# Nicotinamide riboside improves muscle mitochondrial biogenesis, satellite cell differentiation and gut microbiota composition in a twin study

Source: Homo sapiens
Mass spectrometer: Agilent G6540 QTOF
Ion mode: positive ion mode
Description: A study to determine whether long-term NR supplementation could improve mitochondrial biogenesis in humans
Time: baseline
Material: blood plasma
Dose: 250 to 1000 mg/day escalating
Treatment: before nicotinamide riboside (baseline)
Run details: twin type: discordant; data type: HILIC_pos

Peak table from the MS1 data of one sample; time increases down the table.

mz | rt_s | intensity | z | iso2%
285.298 | 393 | 4.0e2 | - | -
116.071 | 394 | 6.4e2 | - | -
382.991 | 394 | 6.1e2 | - | -
157.170 | 394 | 4.8e2 | - | -
162.126 | 394 | 3.8e2 | - | -
737.991 | 394 | 3.7e2 | - | -
164.091 | 395 | 1.2e3 | - | -
390.981 | 395 | 8.9e2 | - | -
758.975 | 395 | 3.8e2 | - | -
244.191 | 395 | 8.5e2 | - | -
389.973 | 395 | 7.8e2 | - | -
196.061 | 395 | 7.2e2 | - | -
279.161 | 395 | 4.3e2 | - | -
390.979 | 396 | 1.0e3 | - | -
272.233 | 396 | 5.5e2 | - | -
282.279 | 396 | 4.3e2 | - | -
122.054 | 397 | 9.3e2 | - | -
336.320 | 397 | 6.4e2 | - | -
111.055 | 397 | 4.9e2 | - | -
363.308 | 397 | 4.2e2 | - | -
384.400 | 397 | 4.1e2 | - | -
152.120 | 397 | 3.8e2 | - | -
227.156 | 397 | 8.3e2 | - | -
257.225 | 397 | 4.8e2 | - | -
378.321 | 397 | 4.2e2 | - | -
509.925 | 398 | 4.5e2 | - | -
141.959 | 398 | 4.3e2 | - | -
157.061 | 398 | 8.8e2 | - | -
226.159 | 398 | 7.4e2 | - | -
123.085 | 400 | 1.1e3 | - | -
311.313 | 400 | 5.0e2 | - | -
138.057 | 400 | 4.2e2 | - | -
398.975 | 400 | 4.2e2 | - | -
428.384 | 400 | 3.9e2 | - | -
104.070 | 401 | 1.7e3 | - | -
538.539 | 401 | 5.1e2 | - | -
251.181 | 401 | 4.0e2 | - | -
365.105 | 401 | 6.4e2 | - | -
628.497 | 401 | 3.9e2 | - | -
527.434 | 402 | 7.2e2 | - | -
419.996 | 402 | 5.3e2 | - | -
136.112 | 403 | 8.7e2 | - | -
496.421 | 403 | 8.6e2 | - | -
158.962 | 403 | 4.8e2 | - | -
488.951 | 403 | 3.7e2 | - | -
109.076 | 403 | 9.9e2 | - | -
308.295 | 403 | 5.9e2 | - | -
395.358 | 403 | 5.6e2 | - | -
370.000 | 403 | 5.1e2 | - | -
385.349 | 404 | 4.4e2 | - | -
189.088 | 405 | 1.5e3 | - | -
585.072 | 405 | 7.9e2 | - | -
261.046 | 405 | 6.7e2 | - | -
262.139 | 405 | 5.9e2 | - | -
562.084 | 405 | 5.2e2 | - | -
584.067 | 405 | 5.2e2 | - | -
152.118 | 405 | 4.7e2 | - | -
165.112 | 405 | 5.4e2 | - | -
156.112 | 405 | 5.1e2 | - | -
289.292 | 406 | 3.8e2 | - | -
149.023 | 407 | 6.5e2 | - | -
229.197 | 407 | 6.5e2 | - | -
341.900 | 407 | 4.1e2 | - | -
380.337 | 408 | 1.2e3 | - | -
193.141 | 408 | 8.4e2 | - | -
103.050 | 408 | 4.8e2 | - | -
210.158 | 408 | 4.2e2 | - | -
497.423 | 408 | 4.1e2 | - | -
664.458 | 408 | 6.4e2 | - | -
141.959 | 408 | 5.9e2 | - | -
124.039 | 408 | 3.7e2 | - | -
227.174 | 409 | 7.7e2 | - | -
225.131 | 409 | 4.3e2 | - | -
162.126 | 409 | 3.8e2 | - | -
384.347 | 409 | 9.6e2 | - | -
276.196 | 409 | 9.1e2 | - | -
425.366 | 409 | 6.1e2 | - | -
114.064 | 409 | 4.1e2 | - | -
212.143 | 410 | 7.4e2 | - | -
189.136 | 410 | 5.0e2 | - | -
345.020 | 410 | 3.9e2 | - | -
378.322 | 411 | 6.2e2 | - | -
208.134 | 411 | 5.9e2 | - | -
325.202 | 411 | 5.2e2 | - | -
125.986 | 411 | 5.0e2 | - | -
139.049 | 411 | 4.2e2 | - | -
628.497 | 411 | 3.9e2 | - | -
199.133 | 411 | 5.4e2 | - | -
157.168 | 411 | 5.4e2 | - | -
333.300 | 411 | 5.0e2 | - | -
322.281 | 411 | 4.9e2 | - | -
416.147 | 411 | 4.3e2 | - | -
538.534 | 411 | 4.1e2 | - | -
158.965 | 411 | 4.0e2 | - | -
223.991 | 412 | 6.1e2 | - | -
664.453 | 412 | 5.8e2 | - | -
243.286 | 412 | 5.2e2 | - | -
272.234 | 412 | 5.1e2 | - | -
167.012 | 412 | 4.6e2 | - | -
541.450 | 412 | 4.1e2 | - | -
